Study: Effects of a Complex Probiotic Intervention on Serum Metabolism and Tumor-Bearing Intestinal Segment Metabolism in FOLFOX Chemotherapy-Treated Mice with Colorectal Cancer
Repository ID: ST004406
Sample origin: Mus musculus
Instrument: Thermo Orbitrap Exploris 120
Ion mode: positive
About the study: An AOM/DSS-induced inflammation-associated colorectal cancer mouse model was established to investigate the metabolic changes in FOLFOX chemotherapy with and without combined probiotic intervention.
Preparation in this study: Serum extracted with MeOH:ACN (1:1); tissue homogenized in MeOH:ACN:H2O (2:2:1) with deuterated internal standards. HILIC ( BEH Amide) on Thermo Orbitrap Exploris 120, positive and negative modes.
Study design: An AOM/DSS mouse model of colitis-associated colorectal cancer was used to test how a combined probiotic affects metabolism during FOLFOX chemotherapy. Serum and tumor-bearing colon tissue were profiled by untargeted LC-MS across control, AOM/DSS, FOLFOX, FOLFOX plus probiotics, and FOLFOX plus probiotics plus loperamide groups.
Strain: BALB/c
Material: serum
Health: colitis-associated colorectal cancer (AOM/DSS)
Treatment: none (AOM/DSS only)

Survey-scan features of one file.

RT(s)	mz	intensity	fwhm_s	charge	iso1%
3	74.097	1.5e7	5	-	-
13	255.065	7.2e6	2	-	-
13	321.185	3.2e6	2	-	-
13	271.060	3.0e6	3	-	-
15	134.060	1.7e7	3	1	8
15	776.233	1.5e7	2	1	74
15	850.252	1.3e7	2	1	80
15	924.270	9.1e6	2	-	-
15	926.270	6.8e6	2	-	-
15	610.184	6.1e6	2	1	56
15	684.203	3.5e6	2	1	67
15	429.373	1.0e8	2	-	-
15	430.379	7.0e7	2	1	22
15	446.399	3.0e7	2	1	30
15	663.454	2.9e7	3	1	49
15	445.368	2.7e7	3	1	31
15	680.481	2.1e7	3	1	48
15	658.541	1.7e7	3	1	46
15	920.770	1.4e7	3	1	65
15	682.541	1.2e7	2	1	49
15	736.544	1.1e7	3	1	52
15	922.784	1.1e7	3	1	60
15	684.556	1.0e7	3	1	52
15	708.512	1.0e7	3	-	-
15	944.771	9.2e6	3	1	65
15	946.785	8.8e6	3	1	60
15	531.275	7.7e6	2	-	-
15	536.166	6.7e6	2	1	46
15	548.301	6.0e6	2	-	-
15	968.771	5.8e6	3	1	69
15	576.333	5.3e6	2	-	-
15	894.755	4.9e6	3	1	68
15	576.466	4.8e6	2	-	-
15	918.755	4.5e6	3	1	64
15	590.482	4.4e6	2	-	-
15	970.785	4.4e6	3	1	48
15	870.755	3.7e6	3	1	60
16	338.342	4.0e8	2	-	-
16	369.352	7.7e7	3	1	29
16	636.557	2.3e7	3	1	41
16	634.541	1.6e7	3	1	42
16	610.541	1.4e7	3	1	45
16	896.770	1.3e7	3	1	67
16	660.556	1.2e7	3	1	47
16	898.785	1.2e7	3	1	55
16	638.572	1.2e7	3	-	-
16	872.771	9.2e6	3	1	63
16	655.316	7.6e6	3	1	34
16	690.619	6.4e6	3	1	51
16	662.572	6.2e6	3	1	42
16	714.620	5.9e6	3	-	-
16	874.784	5.9e6	3	1	48
16	604.461	5.0e6	3	1	36
16	226.180	4.7e6	3	-	-
16	672.343	3.7e6	3	1	37
16	988.773	3.3e6	3	-	-
17	352.321	2.7e7	5	-	-
17	74.097	1.8e7	14	-	-
17	520.509	1.5e7	2	-	-
17	282.279	9.2e6	2	-	-
17	228.196	5.0e6	3	-	-
17	308.295	4.1e6	2	-	-
17	415.212	5.0e8	3	1	26
17	460.270	1.6e8	3	1	29
17	432.238	1.2e8	3	-	-
18	821.530	3.2e6	4	-	-
19	788.611	1.3e8	3	1	30
19	762.592	5.8e7	3	1	21
19	734.570	3.9e7	3	1	48
19	800.616	2.1e7	3	-	-
19	84.510	1.8e7	3	-	-
19	814.628	1.8e7	3	1	44
19	746.606	8.4e6	3	1	40
19	744.591	5.4e6	4	1	31
19	802.626	4.9e6	3	-	-
19	786.505	4.9e6	2	-	-
19	748.529	3.9e6	5	1	48
19	760.492	3.7e6	2	-	-
19	768.553	3.1e6	3	-	-
19	778.574	3.4e6	3	1	32
19	752.559	3.3e6	3	1	42
20	813.684	2.3e7	4	1	46
20	811.667	1.3e7	4	1	47
20	807.636	1.0e7	3	1	43
20	796.526	7.4e6	5	-	-
20	824.557	5.2e6	5	1	47
20	805.623	4.7e6	3	-	-
20	798.538	4.1e6	5	-	-
20	284.331	3.9e6	3	-	-
20	809.649	3.8e6	3	-	-
20	785.653	3.5e6	3	-	-
20	799.670	3.2e6	3	-	-
21	703.575	2.1e7	3	1	43
21	731.607	3.7e6	3	1	40
21	74.096	1.6e7	5	-	-
23	346.168	3.5e6	3	-	-
23	169.076	4.0e7	3	1	13
23	171.092	1.5e7	3	1	13
23	203.081	8.6e6	3	1	13
23	130.065	5.1e6	3	1	10
23	223.154	4.8e6	3	1	11
23	191.081	4.2e6	3	1	13
24	173.071	1.4e8	3	1	11
24	175.087	2.6e7	3	1	11
24	319.227	2.3e7	3	1	22
24	233.129	1.5e7	3	-	-
24	301.216	1.1e7	3	1	22
24	343.227	6.8e6	3	-	-
24	174.079	6.1e6	3	-	-
24	158.060	3.4e6	5	1	12
24	117.102	3.3e6	3	-	-
25	303.232	1.5e7	2	-	-
25	209.138	3.5e6	3	-	-
25	274.274	3.8e8	2	1	17
25	302.305	2.0e7	3	-	-
25	902.576	1.0e7	3	1	53
25	288.290	8.2e6	3	-	-
25	192.159	5.4e6	3	-	-
26	318.300	1.6e8	3	1	20
26	362.327	5.2e7	3	-	-
26	74.096	1.9e7	9	-	-
26	89.071	1.0e7	3	-	-
26	246.243	6.3e6	2	-	-
26	802.622	4.5e6	3	-	-
26	282.091	4.3e6	3	-	-
26	102.128	3.1e6	14	-	-
26	100.076	3.0e6	3	-	-
27	700.572	4.4e7	2	-	-
27	195.123	1.1e7	3	1	9
27	811.669	8.6e6	7	1	52
27	807.637	5.2e6	7	1	46
27	682.562	5.0e6	2	-	-
27	281.175	3.8e6	3	-	-
27	290.269	3.3e6	2	1	13
27	123.055	4.2e7	3	1	6
27	703.575	2.0e7	8	1	43
27	406.353	1.1e7	3	-	-
27	151.097	5.8e6	3	1	9
27	218.092	3.5e6	7	1	13
28	127.080	3.1e7	3	1	6
28	218.211	7.2e6	3	-	-
28	450.379	4.4e6	2	-	-
28	253.143	3.1e6	3	1	16
28	262.238	3.0e6	3	-	-
29	282.279	1.9e7	3	1	19
29	300.290	1.9e7	3	1	19
29	813.684	1.6e7	8	1	50
29	283.175	6.3e6	3	1	13
29	300.202	4.9e6	3	1	14
29	344.228	1.7e7	3	1	15
29	327.201	6.3e6	3	1	14
31	388.254	2.5e7	3	1	17
31	90.066	4.4e6	8	-	-
31	371.227	3.0e6	3	-	-
31	432.280	2.4e7	4	1	20
31	872.653	4.3e6	3	1	58
31	902.699	3.1e6	3	1	53
32	818.605	4.0e7	3	1	52
32	848.653	3.7e7	3	1	57
32	846.637	2.2e7	3	1	55
32	822.636	1.8e7	3	1	51
32	476.306	1.6e7	3	1	24
32	791.617	7.1e6	3	-	-
32	816.590	7.0e6	3	1	54
32	874.667	6.9e6	3	1	55
32	876.683	6.2e6	3	1	59
32	852.684	5.2e6	3	1	56
32	878.699	4.8e6	3	1	52
32	804.629	3.8e6	2	-	-
32	894.693	3.6e6	3	1	49
32	878.571	3.4e6	3	1	48
33	794.605	4.4e7	3	1	49
33	790.574	3.8e7	3	1	53
33	820.621	3.6e7	3	1	50
33	854.569	2.0e7	3	1	51
33	824.653	1.9e7	3	1	50
33	860.614	1.6e7	3	1	53
33	856.581	1.2e7	3	1	46
33	862.629	1.1e7	3	1	42
33	804.590	1.0e7	3	1	53
33	858.599	9.4e6	3	1	48
33	520.333	7.7e6	3	1	28
33	780.590	6.6e6	3	1	51
33	89.843	5.6e6	2	-	-
33	864.644	4.6e6	3	1	55
33	872.556	3.7e6	3	-	-
33	866.661	3.4e6	3	1	61
33	834.600	5.2e8	3	1	52
33	832.584	1.8e8	3	1	52
33	766.574	5.9e7	3	1	48
33	824.615	3.7e7	3	1	49
33	830.568	2.7e7	3	1	58
33	792.589	2.2e7	3	1	51
33	796.621	1.8e7	3	1	47
33	776.558	1.6e7	3	1	48
33	90.290	7.0e6	3	-	-
33	89.955	6.4e6	2	-	-
33	92.621	3.9e6	3	-	-
33	774.541	3.0e6	3	1	49
34	810.600	1.3e9	3	1	50
34	806.569	1.1e9	3	1	51
34	796.583	6.0e7	3	1	46
34	86.953	5.9e7	4	-	-
34	89.619	5.7e7	2	-	-
34	90.179	3.4e7	3	1	4
34	87.064	3.0e7	3	1	3
34	768.589	3.0e7	3	1	48
34	820.584	2.7e7	3	1	52
34	828.551	1.6e7	3	1	49
34	752.558	1.2e7	3	1	40
34	87.400	1.1e7	5	1	7
34	848.555	8.9e6	3	1	50
34	844.524	7.7e6	3	1	53
34	778.573	7.5e6	4	1	44
34	87.512	5.4e6	8	-	-
34	87.175	4.9e6	2	-	-
34	811.703	4.7e6	2	-	-
34	564.359	3.2e6	5	-	-
34	88.510	3.1e6	3	-	-
35	782.569	1.6e9	3	1	48
35	804.551	2.9e7	3	1	39
35	89.731	1.9e7	2	-	-
35	84.286	1.2e7	3	-	-
35	820.525	1.2e7	3	1	36
35	748.527	1.1e7	3	1	48
35	742.574	6.8e6	3	1	51
35	724.526	6.6e6	5	1	46
35	783.667	5.6e6	3	-	-
35	750.542	4.9e6	4	1	44
35	792.553	3.0e6	4	-	-
35	786.600	1.3e9	4	1	48
35	800.616	3.9e7	4	1	50
35	87.177	1.9e7	4	-	-
35	87.288	1.0e7	4	-	-
35	824.558	8.0e6	4	1	55
35	768.551	5.1e6	5	-	-
35	787.528	4.5e6	3	-	-
35	87.623	4.1e6	4	-	-
35	787.699	3.3e6	4	-	-
35	794.566	3.2e6	4	1	65
36	772.584	6.7e7	4	1	54
36	84.510	4.8e7	3	-	-
36	84.621	1.7e7	2	-	-
36	746.606	1.4e7	5	1	50
36	744.591	8.2e6	5	1	43
37	760.582	1.2e9	4	1	37
37	84.286	1.5e8	2	-	-
37	84.397	6.8e7	3	-	-
37	780.552	4.6e7	5	1	47
37	756.553	3.9e7	5	1	45
37	759.538	1.1e7	5	-	-
37	284.331	7.9e6	3	-	-
37	770.569	7.3e6	5	1	46
37	184.073	7.0e6	5	-	-
37	769.555	4.1e6	5	2	51
37	84.733	3.7e6	5	-	-
37	85.843	3.0e6	4	-	-
37	758.570	3.1e9	4	1	46
37	732.553	3.0e7	4	1	47
37	744.553	2.3e7	4	1	45
37	796.526	2.3e7	4	1	50
37	746.568	1.5e7	3	1	44
37	798.537	9.2e6	4	1	47
37	81.619	8.7e6	2	-	-
37	718.574	3.2e6	6	1	44
38	734.569	1.9e8	5	1	45
38	84.286	1.2e8	4	-	-
38	730.538	8.4e6	4	1	42
38	720.590	6.3e6	4	1	42
38	748.583	6.0e6	5	1	48
38	81.731	3.8e6	4	-	-
38	730.575	3.3e6	6	1	28
39	706.537	6.1e6	4	1	39
39	720.553	4.4e6	4	1	49
39	750.602	3.8e6	5	1	48
40	716.523	4.3e6	5	1	36
41	703.576	4.7e6	8	1	44
41	74.096	1.2e7	9	1	5
43	173.071	3.7e6	21	1	11
45	230.248	3.0e6	5	1	14
52	74.096	1.1e7	9	-	-
62	235.108	1.3e7	5	1	13
62	218.081	8.6e6	5	1	13
63	74.096	1.1e7	7	-	-
63	139.050	5.2e6	3	1	6
68	74.096	1.2e7	21	-	-
68	154.061	4.8e6	5	1	6
68	286.103	3.9e6	5	1	12
70	113.035	5.2e6	5	1	5
72	114.066	1.2e8	3	-	-
72	285.047	5.9e6	21	-	-
72	283.050	3.9e6	21	-	-
72	287.044	3.9e6	21	-	-
73	713.067	3.8e7	19	1	10
73	711.070	3.2e7	19	1	11
73	717.061	1.7e7	20	1	6
73	338.050	1.7e7	16	-	-
73	709.073	1.7e7	18	1	10
73	336.053	8.1e6	16	-	-
73	177.043	7.8e6	16	-	-
73	179.040	7.7e6	15	-	-
73	446.053	4.6e6	20	-	-
73	707.076	4.1e6	18	1	8
73	444.056	3.9e6	21	-	-
73	247.092	3.1e6	5	1	10
73	448.050	3.0e6	19	-	-
74	340.047	1.3e7	17	-	-
74	1194.090	5.9e6	19	1	16
74	342.044	5.3e6	17	-	-
74	114.066	1.4e8	4	1	0
74	115.069	6.0e6	6	-	-
74	1192.093	5.0e6	20	1	19
74	227.125	4.5e6	5	1	9
74	1198.085	3.3e6	20	1	12
74	250.104	3.3e6	5	1	11
74	1190.096	3.3e6	19	1	17
76	137.046	5.0e7	7	1	6
87	426.358	9.1e6	11	1	27
87	155.174	7.9e6	3	1	6
88	805.621	1.1e7	15	1	52
88	803.606	3.4e6	13	1	57
90	159.051	3.5e6	5	1	4
92	807.637	2.5e7	12	1	49
92	424.342	4.6e6	9	1	27
94	400.342	8.7e6	8	1	26
94	813.683	8.9e7	11	1	50
94	811.668	4.4e7	10	1	53
94	799.668	1.2e7	10	1	50
94	809.650	7.7e6	13	1	42
94	90.410	4.2e6	9	-	-
96	102.128	3.2e6	35	-	-
100	78.175	3.2e6	2	-	-
100	194.081	8.2e6	3	-	-
101	785.652	2.0e7	13	1	47
101	783.637	8.0e6	9	1	55
101	190.050	3.5e6	2	-	-
101	77.951	3.1e6	3	-	-
102	729.590	6.2e7	4	1	41
102	757.621	1.6e7	3	1	48
102	759.636	1.3e7	4	1	44
102	745.622	8.9e6	3	1	39
102	372.311	8.9e6	4	1	23
102	727.573	8.6e6	4	1	47
102	370.295	7.0e6	4	1	25
102	755.605	6.1e6	4	1	47
102	78.398	5.5e6	3	-	-
102	743.605	4.3e6	4	1	43
102	753.589	3.9e6	4	1	36
102	731.605	1.4e8	5	1	45
102	741.530	2.0e7	6	1	41
102	81.290	6.5e6	4	-	-
103	78.175	6.5e7	3	-	-
103	717.590	2.2e7	6	1	47
103	715.575	4.1e6	5	1	41
104	184.073	6.8e6	7	-	-
104	368.279	3.9e6	5	1	19
104	703.574	1.5e9	6	1	43
104	701.559	1.9e8	7	1	45
104	78.175	7.0e7	3	-	-
104	78.287	3.0e7	6	-	-
104	725.556	2.5e7	7	1	43
104	77.951	9.6e6	5	-	-
104	78.398	7.5e6	4	-	-
105	723.542	3.7e6	7	1	43
106	689.559	1.1e8	6	1	41
106	76.618	5.4e6	5	-	-
106	572.372	3.2e6	6	1	29
106	568.339	1.8e8	6	1	33
106	550.387	4.8e6	6	1	29
107	675.543	3.1e7	6	1	42
107	538.386	1.1e7	7	1	37
107	1111.672	7.9e6	5	1	66
107	300.199	4.6e6	5	1	22
107	590.321	3.9e6	7	-	-
107	344.279	3.8e6	5	1	21
108	544.339	3.5e8	5	1	32
108	608.464	2.2e7	6	1	37
108	1091.702	1.1e7	4	1	57
108	74.096	8.0e6	7	-	-
108	524.370	4.8e8	5	1	29
108	546.354	6.8e7	6	1	28
108	1067.702	2.6e7	5	1	57
108	566.321	9.1e6	5	1	29
108	548.371	8.5e6	5	1	34
108	582.295	5.6e6	5	-	-
109	1047.733	2.0e7	4	1	51
109	562.326	7.5e6	5	-	-
109	606.448	5.8e6	5	1	41
109	594.449	4.4e6	5	1	32
109	560.312	4.1e6	5	1	31
110	522.355	2.7e8	5	1	29
110	1043.702	4.4e7	3	1	58
110	480.344	1.2e7	5	1	27
110	1041.685	3.5e7	4	1	49
110	510.355	2.7e7	5	1	26
110	580.433	1.6e7	5	1	33
111	520.339	7.9e8	5	1	29
111	542.321	2.0e7	5	1	30
111	466.329	4.6e6	5	1	24
112	1015.672	1.0e8	3	1	54
